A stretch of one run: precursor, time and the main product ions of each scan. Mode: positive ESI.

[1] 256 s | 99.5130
1. 97.0084 / 100
2. 88.0038 / 55
3. 96.0102 / 38
4. 86.9412 / 34

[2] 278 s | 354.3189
1. 79.0212 / 100
2. 331.3003 / 24
3. 97.0310 / 18
4. 95.0167 / 17
5. 123.0534 / 11
6. 148.0764 / 9
7. 81.0223 / 9
8. 88.9542 / 8
9. 185.0752 / 8
10. 201.0744 / 8

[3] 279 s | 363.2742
1. 171.0123 / 100
2. 137.0096 / 65
3. 155.0175 / 40
4. 153.0022 / 30
5. 150.0302 / 24
6. 251.1507 / 23
7. 131.0001 / 21
8. 75.0286 / 17
9. 149.0238 / 16
10. 271.8968 / 16

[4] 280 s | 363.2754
1. 171.0146 / 100
2. 155.0182 / 56
3. 137.0068 / 16
4. 138.9911 / 14
5. 196.0617 / 14
6. 163.0603 / 13
7. 288.1245 / 13
8. 157.0038 / 12
9. 272.1697 / 12
10. 96.9412 / 11

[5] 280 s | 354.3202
1. 79.0214 / 100
2. 97.0319 / 29
3. 331.3075 / 23
4. 77.0059 / 21
5. 93.0364 / 18
6. 81.0695 / 13
7. 253.0527 / 13
8. 113.0264 / 12
9. 138.0913 / 11
10. 217.8859 / 10

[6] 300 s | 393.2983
1. 393.2990 / 100
2. 184.0741 / 97
3. 264.2712 / 90
4. 125.0012 / 85
5. 265.2712 / 60
6. 86.0987 / 34
7. 84.0810 / 25
8. 149.0068 / 21
9. 196.9584 / 20
10. 149.0239 / 19

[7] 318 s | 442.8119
1. 184.0737 / 100
2. 86.0966 / 44
3. 163.0208 / 20
4. 102.0924 / 17
5. 257.9964 / 17
6. 124.9981 / 13
7. 259.0165 / 13
8. 169.0143 / 12
9. 79.0502 / 11
10. 194.0109 / 11

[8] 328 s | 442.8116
1. 184.0742 / 100
2. 125.0003 / 27
3. 86.0983 / 19
4. 241.0363 / 15
5. 102.0921 / 11
6. 104.1056 / 10
7. 140.9860 / 9
8. 274.0390 / 9
9. 153.9936 / 9
10. 196.0342 / 9

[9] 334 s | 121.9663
1. 80.0493 / 100
2. 121.9675 / 56
3. 96.0436 / 37
4. 80.9425 / 23
5. 98.9483 / 20
6. 107.0113 / 13
7. 114.9785 / 12
8. 108.0123 / 11
9. 94.0642 / 10
10. 79.0438 / 9

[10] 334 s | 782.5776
1. 184.0738 / 100
2. 86.0966 / 22
3. 124.9999 / 17

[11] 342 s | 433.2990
1. 213.0084 / 100
2. 197.0071 / 41
3. 184.0739 / 40
4. 247.0072 / 36
5. 232.9962 / 35
6. 98.9855 / 29
7. 198.9920 / 26
8. 217.0053 / 26
9. 214.9879 / 24
10. 125.0019 / 23

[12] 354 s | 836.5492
1. 184.0734 / 100
2. 125.0007 / 15
3. 86.0965 / 15
4. 651.5386 / 7
5. 79.0543 / 6
6. 91.0540 / 4

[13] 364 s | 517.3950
1. 197.0112 / 100
2. 213.0071 / 76
3. 229.0045 / 69
4. 247.0146 / 46
5. 215.9870 / 40
6. 210.9955 / 39
7. 232.9922 / 34
8. 198.0131 / 33
9. 198.9933 / 32
10. 214.9880 / 31

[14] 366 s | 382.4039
1. 382.4044 / 100
2. 121.1004 / 15
3. 223.1146 / 11
4. 113.0150 / 8
5. 131.0236 / 7
6. 183.0982 / 7
7. 379.4069 / 6
8. 109.1023 / 6
9. 337.2022 / 6
10. 184.0763 / 6

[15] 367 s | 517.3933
1. 197.0120 / 100
2. 213.0072 / 98
3. 229.0037 / 77
4. 232.9955 / 49
5. 198.9900 / 47
6. 247.0099 / 43
7. 216.9966 / 42
8. 517.3913 / 37
9. 248.0118 / 35
10. 214.9833 / 34

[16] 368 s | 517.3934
1. 229.0004 / 100
2. 213.0076 / 97
3. 197.0118 / 56
4. 247.0112 / 42
5. 198.9875 / 37
6. 214.9894 / 35
7. 232.9976 / 34
8. 517.3929 / 33
9. 217.0018 / 28
10. 210.9915 / 25

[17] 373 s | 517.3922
1. 197.0125 / 100
2. 213.0078 / 72
3. 247.0122 / 55
4. 229.0013 / 49
5. 198.9907 / 42
6. 517.3901 / 33
7. 214.9864 / 28
8. 216.9998 / 23
9. 194.9930 / 22
10. 232.9954 / 21

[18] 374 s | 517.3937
1. 213.0067 / 100
2. 197.0120 / 90
3. 247.0149 / 74
4. 229.0012 / 63
5. 232.9991 / 57
6. 198.0157 / 32
7. 515.3446 / 30
8. 231.0199 / 28
9. 234.0014 / 27
10. 214.0073 / 25

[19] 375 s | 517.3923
1. 197.0117 / 100
2. 213.0071 / 87
3. 247.0100 / 71
4. 214.9884 / 66
5. 229.0021 / 66
6. 232.9954 / 46
7. 515.3577 / 33
8. 517.3967 / 33
9. 198.9893 / 28
10. 231.0191 / 23

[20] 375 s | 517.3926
1. 247.0120 / 100
2. 197.0115 / 93
3. 228.9995 / 60
4. 213.0061 / 55
5. 231.0174 / 50
6. 214.9863 / 45
7. 194.9978 / 41
8. 214.0091 / 35
9. 198.9956 / 33
10. 164.9874 / 29

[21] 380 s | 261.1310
1. 261.1286 / 100
2. 176.1105 / 18
3. 92.9482 / 17
4. 137.0927 / 17
5. 202.8780 / 17
6. 95.0587 / 16
7. 219.1223 / 16
8. 133.0651 / 15
9. 74.9400 / 15
10. 120.0826 / 14

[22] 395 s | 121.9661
1. 121.9670 / 100
2. 98.9496 / 36
3. 80.0489 / 21
4. 80.9396 / 10
5. 108.9475 / 8
6. 105.0724 / 5
7. 90.9336 / 4
8. 116.9511 / 3
9. 94.0540 / 3
10. 96.0425 / 3

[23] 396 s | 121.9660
1. 121.9656 / 100
2. 80.0478 / 29
3. 98.9501 / 26
4. 80.9395 / 26
5. 94.0686 / 8
6. 83.0604 / 7
7. 96.0449 / 5
8. 90.9367 / 5
9. 78.0422 / 4
10. 103.9552 / 4

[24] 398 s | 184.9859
1. 116.9711 / 100
2. 117.9822 / 26
3. 136.9903 / 13
4. 135.9897 / 13
5. 134.9822 / 12
6. 148.9617 / 12
7. 143.0537 / 11
8. 161.9690 / 10
9. 102.9582 / 10
10. 101.0728 / 9

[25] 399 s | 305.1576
1. 305.1561 / 100
2. 85.0658 / 20
3. 85.0367 / 18
4. 101.0628 / 18
5. 136.0633 / 15
6. 222.1326 / 14
7. 303.3070 / 14
8. 111.0798 / 13
9. 184.0790 / 13
10. 103.0502 / 13

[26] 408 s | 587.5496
1. 587.5475 / 100
2. 283.2785 / 11
3. 516.5903 / 10
4. 86.0627 / 10
5. 105.0692 / 9
6. 81.0704 / 8
7. 162.0991 / 8
8. 585.3834 / 7
9. 257.1580 / 7
10. 109.0990 / 7

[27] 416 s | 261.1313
1. 261.1306 / 100
2. 133.9756 / 20
3. 233.9073 / 20
4. 228.8904 / 18
5. 107.0778 / 17
6. 110.9562 / 12
7. 154.1245 / 11
8. 127.9747 / 10
9. 139.0847 / 10
10. 244.1734 / 10

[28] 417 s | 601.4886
1. 197.0118 / 100
2. 229.0021 / 98
3. 213.0098 / 77
4. 198.9897 / 62
5. 232.9954 / 55
6. 247.0137 / 44
7. 194.9929 / 42
8. 217.0027 / 40
9. 601.4938 / 38
10. 214.9868 / 32

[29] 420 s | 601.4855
1. 197.0114 / 100
2. 229.0038 / 71
3. 213.0074 / 62
4. 232.9965 / 53
5. 247.0121 / 50
6. 231.0170 / 47
7. 214.9873 / 33
8. 178.9996 / 30
9. 216.9984 / 29
10. 198.9921 / 24

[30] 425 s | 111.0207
1. 106.0155 / 100
2. 97.0102 / 66
3. 88.0042 / 19
4. 107.0161 / 16
5. 98.0074 / 9
6. 96.0130 / 7
7. 99.9513 / 4

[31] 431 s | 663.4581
1. 327.0769 / 100
2. 383.1418 / 69
3. 439.1998 / 66
4. 495.2670 / 54
5. 551.3329 / 39
6. 496.2708 / 29
7. 251.0489 / 20
8. 147.1205 / 19
9. 384.1416 / 15
10. 440.2089 / 15

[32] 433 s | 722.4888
1. 495.2676 / 100
2. 327.0778 / 98
3. 439.2033 / 74
4. 383.1420 / 70
5. 663.4549 / 56
6. 551.3339 / 48
7. 552.3319 / 48
8. 607.3937 / 41
9. 685.4329 / 38
10. 147.1173 / 28

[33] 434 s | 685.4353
1. 685.4322 / 100
2. 609.3990 / 11
3. 327.0774 / 8
4. 91.0556 / 8
5. 440.2170 / 7
6. 327.0530 / 7
7. 115.9642 / 6
8. 496.2742 / 6
9. 388.2828 / 5
10. 552.3322 / 5

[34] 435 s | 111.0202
1. 106.0151 / 100
2. 97.0101 / 63
3. 88.0043 / 18
4. 102.9567 / 18
5. 84.9495 / 12
6. 92.0463 / 11

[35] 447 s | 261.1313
1. 261.1309 / 100
2. 210.8828 / 22
3. 119.0736 / 19
4. 131.0021 / 16
5. 161.0819 / 14
6. 218.1497 / 14
7. 242.1609 / 13
8. 186.0743 / 13
9. 216.0908 / 13
10. 178.1257 / 12

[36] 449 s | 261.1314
1. 261.1304 / 100
2. 218.0832 / 17
3. 132.0588 / 16
4. 203.1038 / 15
5. 230.8705 / 14
6. 85.0401 / 13
7. 119.0674 / 13
8. 200.0521 / 13
9. 92.9503 / 13
10. 259.1158 / 12

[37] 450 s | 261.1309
1. 261.1324 / 100
2. 233.8989 / 14
3. 81.0728 / 14
4. 95.0575 / 14
5. 161.0833 / 12
6. 106.0604 / 9
7. 216.1542 / 9
8. 201.0601 / 8
9. 259.1143 / 8
10. 182.1562 / 8

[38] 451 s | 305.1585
1. 305.1599 / 100
2. 150.0848 / 20
3. 303.2532 / 16
4. 276.1685 / 16
5. 91.0500 / 12
6. 109.0735 / 11
7. 303.1382 / 11
8. 138.1180 / 10
9. 210.1260 / 10
10. 303.3062 / 10

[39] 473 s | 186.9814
1. 118.9662 / 100
2. 122.9631 / 36
3. 121.9747 / 28
4. 107.0753 / 24
5. 99.0951 / 19
6. 123.0905 / 18
7. 129.0661 / 17
8. 128.9550 / 16
9. 147.0814 / 16
10. 150.9520 / 16

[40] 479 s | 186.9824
1. 118.9660 / 100
2. 119.9723 / 50
3. 120.9652 / 25
4. 118.8814 / 23
5. 148.0963 / 22
6. 107.0643 / 21
7. 160.0878 / 21
8. 122.9599 / 19
9. 138.9738 / 19
10. 98.0453 / 18

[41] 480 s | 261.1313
1. 261.1315 / 100
2. 117.9790 / 13
3. 259.1147 / 11
4. 95.0507 / 10
5. 163.1055 / 8
6. 128.9079 / 7
7. 253.9034 / 6
8. 256.8227 / 3

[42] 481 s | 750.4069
1. 709.3777 / 100
2. 711.3758 / 51
3. 710.3873 / 49
4. 693.3479 / 36
5. 331.1487 / 20
6. 695.3442 / 19
7. 219.0983 / 15
8. 712.3967 / 14
9. 333.0676 / 13
10. 147.1184 / 12

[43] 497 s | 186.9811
1. 118.9682 / 100
2. 119.9720 / 26
3. 75.9439 / 16
4. 117.9806 / 15
5. 145.9561 / 14
6. 132.0680 / 14
7. 146.0757 / 13
8. 163.9942 / 12
9. 148.0717 / 11
10. 163.9621 / 11

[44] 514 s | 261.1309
1. 261.1307 / 100
2. 239.8790 / 14
3. 174.1234 / 13
4. 126.1116 / 13
5. 133.0785 / 13
6. 79.0274 / 12
7. 217.0959 / 12
8. 105.0455 / 11
9. 210.8903 / 11
10. 121.1065 / 11

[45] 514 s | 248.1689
1. 124.0873 / 100
2. 83.0621 / 26
3. 165.1142 / 18
4. 148.0896 / 15
5. 107.0591 / 12
6. 190.1307 / 8
7. 125.0914 / 6
8. 189.1148 / 6
9. 206.1384 / 4
10. 123.0882 / 4

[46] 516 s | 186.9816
1. 118.9675 / 100
2. 104.9527 / 40
3. 119.9774 / 35
4. 95.9501 / 22
5. 163.9746 / 15
6. 117.9466 / 13
7. 116.9710 / 12
8. 117.0548 / 12
9. 146.0699 / 11
10. 141.9847 / 11

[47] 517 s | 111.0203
1. 97.0103 / 100
2. 106.0157 / 48
3. 87.0039 / 13
4. 98.0050 / 13
5. 88.0036 / 10
6. 93.0324 / 10
7. 84.0591 / 10
8. 96.0100 / 10
9. 102.9551 / 8

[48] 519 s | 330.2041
1. 124.0860 / 100
2. 165.1130 / 67
3. 148.0877 / 45
4. 107.0614 / 42
5. 135.0949 / 22
6. 83.0598 / 21
7. 248.8926 / 17
8. 120.0825 / 16
9. 230.1455 / 16
10. 119.9695 / 15

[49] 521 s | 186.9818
1. 118.9697 / 100
2. 119.9735 / 27
3. 117.9735 / 17
4. 128.0542 / 12
5. 116.9764 / 11
6. 165.9943 / 11
7. 118.9467 / 11
8. 171.0665 / 11
9. 146.9537 / 8
10. 152.9832 / 7

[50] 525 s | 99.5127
1. 97.0085 / 100
2. 92.9497 / 29
3. 94.5777 / 22
4. 97.4969 / 22
5. 97.6222 / 17

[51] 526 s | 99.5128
1. 97.0106 / 100
2. 84.9452 / 26
3. 88.0935 / 24
4. 74.9351 / 22
5. 89.0054 / 18
6. 88.0065 / 14
7. 96.0095 / 14
8. 94.8988 / 9

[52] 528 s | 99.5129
1. 92.9504 / 100
2. 88.0049 / 98
3. 97.0131 / 98
4. 95.0086 / 81
5. 97.1209 / 64
6. 96.0075 / 53
7. 74.9381 / 50
8. 74.9986 / 48
9. 89.0089 / 34
10. 98.0069 / 31

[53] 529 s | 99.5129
1. 97.0101 / 100
2. 88.0047 / 37
3. 92.9481 / 36
4. 96.0097 / 20
5. 87.0052 / 18
6. 90.9490 / 13
7. 98.0081 / 9
8. 88.0297 / 6
9. 86.0021 / 6
10. 75.9476 / 5

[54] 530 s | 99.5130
1. 97.0093 / 100
2. 96.0100 / 69
3. 90.9480 / 51
4. 87.0036 / 47
5. 88.0041 / 24
6. 74.9358 / 17
7. 92.9466 / 14
8. 76.9357 / 5
9. 94.9413 / 5
10. 79.0188 / 5

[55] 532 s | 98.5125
1. 87.0047 / 100
2. 96.0093 / 90
3. 97.0090 / 44
4. 90.9473 / 20
5. 93.0071 / 18
6. 88.0051 / 12
7. 86.0021 / 12
8. 74.9365 / 8
9. 93.9945 / 8
10. 87.0602 / 8

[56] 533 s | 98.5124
1. 96.0092 / 100
2. 90.9472 / 74
3. 87.0021 / 55
4. 84.0051 / 28
5. 97.0104 / 27
6. 86.0055 / 16
7. 75.0625 / 9
8. 78.0004 / 7
9. 95.0099 / 7
10. 74.9971 / 7

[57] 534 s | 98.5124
1. 96.0093 / 100
2. 87.0043 / 60
3. 97.0113 / 20
4. 84.0033 / 14
5. 93.0065 / 10
6. 91.9528 / 9
7. 90.9497 / 8
8. 85.0037 / 7
9. 94.0151 / 6
10. 88.0074 / 5

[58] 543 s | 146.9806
1. 123.9635 / 100
2. 84.9616 / 19
3. 118.9682 / 12
4. 97.0073 / 10
5. 128.9873 / 9
6. 90.9493 / 8
7. 132.0686 / 8
8. 90.9040 / 7
9. 128.9482 / 7
10. 98.9999 / 7

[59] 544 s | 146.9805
1. 123.9653 / 100
2. 124.0162 / 32
3. 114.9699 / 20
4. 128.9534 / 13
5. 84.9619 / 13
6. 142.0354 / 10
7. 91.9554 / 10
8. 99.0040 / 9
9. 92.0115 / 7
10. 122.9401 / 7

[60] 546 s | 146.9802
1. 123.9646 / 100
2. 121.9674 / 24
3. 100.9463 / 22
4. 100.9989 / 17
5. 97.0099 / 13
6. 119.0081 / 12
7. 90.9473 / 11
8. 133.9621 / 10
9. 115.9714 / 10
10. 130.9661 / 9

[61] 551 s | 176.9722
1. 90.9467 / 100
2. 84.9602 / 67
3. 108.9574 / 55
4. 131.9765 / 42
5. 91.0538 / 34
6. 135.9461 / 31
7. 125.9613 / 29
8. 135.9281 / 28
9. 128.9524 / 25
10. 153.9539 / 23

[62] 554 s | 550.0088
1. 133.9711 / 100
2. 90.9477 / 82
3. 95.0105 / 76
4. 245.9378 / 55
5. 247.9339 / 54
6. 115.9607 / 54
7. 246.9207 / 39
8. 321.9238 / 39
9. 539.5048 / 36
10. 137.0626 / 33

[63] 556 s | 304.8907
1. 226.8943 / 100
2. 198.8984 / 74
3. 90.9473 / 57
4. 190.8739 / 37
5. 213.8874 / 34
6. 215.9020 / 32
7. 214.9048 / 30
8. 232.8862 / 23
9. 180.8911 / 23
10. 216.9043 / 20

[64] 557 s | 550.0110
1. 133.9699 / 100
2. 151.9808 / 52
3. 247.9353 / 43
4. 92.9457 / 34
5. 74.9324 / 34
6. 115.9631 / 31
7. 95.0094 / 30
8. 543.9658 / 25
9. 263.9290 / 22
10. 407.0853 / 21

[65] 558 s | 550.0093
1. 90.9481 / 100
2. 115.9618 / 81
3. 247.9350 / 67
4. 131.9734 / 61
5. 133.9725 / 53
6. 321.9303 / 51
7. 527.4967 / 49
8. 254.9730 / 40
9. 183.9540 / 39
10. 117.9588 / 32

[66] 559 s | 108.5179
1. 87.0044 / 100
2. 86.0074 / 24
3. 95.0116 / 22
4. 90.9466 / 21
5. 106.0134 / 17
6. 98.9469 / 13
7. 96.0059 / 4

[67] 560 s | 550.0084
1. 133.9705 / 100
2. 115.9611 / 42
3. 527.4917 / 35
4. 299.9264 / 31
5. 183.9531 / 28
6. 247.9312 / 24
7. 90.9476 / 24
8. 246.9232 / 24
9. 203.9638 / 22
10. 266.9251 / 19

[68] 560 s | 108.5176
1. 96.0097 / 100
2. 87.0049 / 49
3. 84.0047 / 26
4. 86.0055 / 25
5. 105.0151 / 21
6. 90.9460 / 20
7. 77.0007 / 19
8. 95.0143 / 14
9. 74.9974 / 11
10. 93.0121 / 8

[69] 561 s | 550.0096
1. 133.9718 / 100
2. 90.9474 / 39
3. 115.9649 / 30
4. 248.9187 / 29
5. 526.9907 / 25
6. 185.9508 / 18
7. 247.9345 / 16
8. 360.8629 / 12
9. 151.9851 / 12
10. 232.9331 / 11

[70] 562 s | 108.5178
1. 96.0087 / 100
2. 87.0052 / 89
3. 95.0125 / 29
4. 105.0089 / 20
5. 94.0210 / 14
6. 99.9535 / 12
7. 106.0136 / 10
8. 100.9437 / 9
9. 106.9661 / 9
10. 99.9368 / 7

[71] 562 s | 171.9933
1. 125.9615 / 100
2. 89.9403 / 44
3. 122.0197 / 30
4. 107.9475 / 26
5. 112.9564 / 22
6. 99.0037 / 18
7. 88.9532 / 17
8. 97.0083 / 17
9. 130.9666 / 16
10. 148.9751 / 16

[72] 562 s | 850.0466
1. 807.9977 / 100
2. 245.9340 / 26
3. 92.0315 / 17
4. 809.0060 / 15
5. 675.9684 / 15
6. 173.9913 / 14
7. 212.9256 / 12
8. 543.9673 / 11
9. 264.9317 / 10
10. 563.9570 / 10

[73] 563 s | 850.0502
1. 808.0042 / 100
2. 675.9844 / 30
3. 808.9981 / 25
4. 850.0555 / 25
5. 543.9621 / 17
6. 173.9931 / 16
7. 245.9333 / 15
8. 266.9344 / 13
9. 175.9900 / 13
10. 328.9748 / 13

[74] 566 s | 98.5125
1. 96.0103 / 100
2. 87.0046 / 95
3. 90.9503 / 36
4. 93.0021 / 15
5. 88.0049 / 12
6. 95.0116 / 11
7. 86.0046 / 11
8. 89.9493 / 7

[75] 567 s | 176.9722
1. 90.9481 / 100
2. 128.9519 / 52
3. 153.9541 / 52
4. 114.9728 / 51
5. 108.9585 / 49
6. 135.9438 / 47
7. 89.9389 / 31
8. 107.9473 / 24
9. 118.9412 / 23
10. 125.9535 / 20

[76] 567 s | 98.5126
1. 96.0093 / 100
2. 87.0052 / 96
3. 90.9474 / 67
4. 93.0072 / 14
5. 95.0126 / 13
6. 84.0017 / 11

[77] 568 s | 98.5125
1. 96.0098 / 100
2. 90.9486 / 58
3. 87.0028 / 36
4. 83.9976 / 12
5. 85.0029 / 10
6. 88.9544 / 9
7. 77.0149 / 6
8. 92.9530 / 5
9. 95.0157 / 5

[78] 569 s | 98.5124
1. 96.0094 / 100
2. 87.0044 / 47
3. 90.9468 / 43
4. 93.0055 / 12
5. 89.9413 / 11
6. 86.0061 / 10
7. 77.9983 / 8
8. 84.0019 / 7
9. 87.0644 / 6
10. 87.9689 / 5

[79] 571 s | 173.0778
1. 125.9589 / 100
2. 122.0198 / 59
3. 99.0045 / 55
4. 89.9391 / 50
5. 148.9771 / 44
6. 90.9484 / 43
7. 90.9038 / 38
8. 97.0791 / 27
9. 97.0078 / 25
10. 116.9623 / 23

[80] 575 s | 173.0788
1. 122.0202 / 100
2. 148.9785 / 47
3. 90.9041 / 42
4. 131.9321 / 34
5. 99.0058 / 28
6. 92.8982 / 24
7. 89.9396 / 19
8. 126.9287 / 18
9. 132.0042 / 16
10. 108.9863 / 16

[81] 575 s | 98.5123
1. 96.0095 / 100
2. 87.0032 / 69
3. 86.0023 / 36
4. 77.9976 / 17
5. 91.9484 / 15
6. 90.9492 / 7

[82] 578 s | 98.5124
1. 96.0090 / 100
2. 87.0059 / 26
3. 90.9526 / 18

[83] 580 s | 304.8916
1. 213.8919 / 100
2. 226.8910 / 75
3. 180.8873 / 60
4. 215.9022 / 59
5. 214.8947 / 45
6. 198.8979 / 44
7. 253.8847 / 38
8. 197.8975 / 35
9. 208.8841 / 34
10. 252.8926 / 31

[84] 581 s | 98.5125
1. 87.0049 / 100
2. 96.0098 / 73
3. 90.9484 / 36
4. 77.9999 / 27
5. 95.0326 / 26
6. 88.9551 / 21
7. 84.0026 / 18
8. 96.9420 / 17

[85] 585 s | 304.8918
1. 215.9005 / 100
2. 226.8923 / 88
3. 213.8855 / 49
4. 231.8951 / 47
5. 195.8741 / 42
6. 198.8989 / 38
7. 211.8888 / 26
8. 163.8825 / 23
9. 197.8941 / 23
10. 90.9492 / 18

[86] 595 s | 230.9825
1. 90.9475 / 100
2. 118.9418 / 45
3. 153.9562 / 30
4. 128.9530 / 28
5. 118.9785 / 27
6. 146.9621 / 26
7. 114.9729 / 25
8. 107.9532 / 24
9. 74.9524 / 23
10. 134.9735 / 23

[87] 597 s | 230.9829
1. 90.9484 / 100
2. 179.9715 / 39
3. 146.9631 / 31
4. 128.9500 / 29
5. 74.9554 / 26
6. 136.9542 / 25
7. 134.9716 / 23
8. 108.9607 / 23
9. 135.9472 / 22
10. 152.9841 / 22

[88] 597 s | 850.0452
1. 808.0013 / 100
2. 808.9960 / 13
3. 543.9669 / 12
4. 850.0490 / 11
5. 245.9366 / 10
6. 320.9202 / 9
7. 563.9637 / 8
8. 234.9648 / 6
9. 175.9978 / 6
10. 258.9727 / 6

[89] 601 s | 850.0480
1. 807.9995 / 100
2. 809.0045 / 20
3. 471.9690 / 19
4. 299.9248 / 17
5. 175.9902 / 16
6. 850.0518 / 16
7. 245.9418 / 15
8. 675.9792 / 14
9. 431.9476 / 11
10. 236.9460 / 10

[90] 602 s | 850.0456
1. 807.9986 / 100
2. 675.9868 / 31
3. 543.9589 / 16
4. 248.9234 / 15
5. 319.9347 / 14
6. 850.0474 / 12
7. 391.9310 / 9
8. 243.9397 / 8
9. 431.9546 / 7
10. 655.9793 / 7

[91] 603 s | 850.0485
1. 807.9969 / 100
2. 850.0493 / 28
3. 175.9880 / 21
4. 675.9760 / 19
5. 95.0102 / 17
6. 809.0033 / 15
7. 359.9503 / 12
8. 543.9682 / 11
9. 655.9720 / 11
10. 635.9791 / 11

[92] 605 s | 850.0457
1. 807.9995 / 100
2. 245.9367 / 45
3. 809.0015 / 27
4. 675.9852 / 21
5. 563.9647 / 14
6. 668.5770 / 10
7. 319.9317 / 10
8. 451.9537 / 9
9. 365.7627 / 8
10. 320.9172 / 8

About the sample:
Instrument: maXis
Run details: run type: blank
Title: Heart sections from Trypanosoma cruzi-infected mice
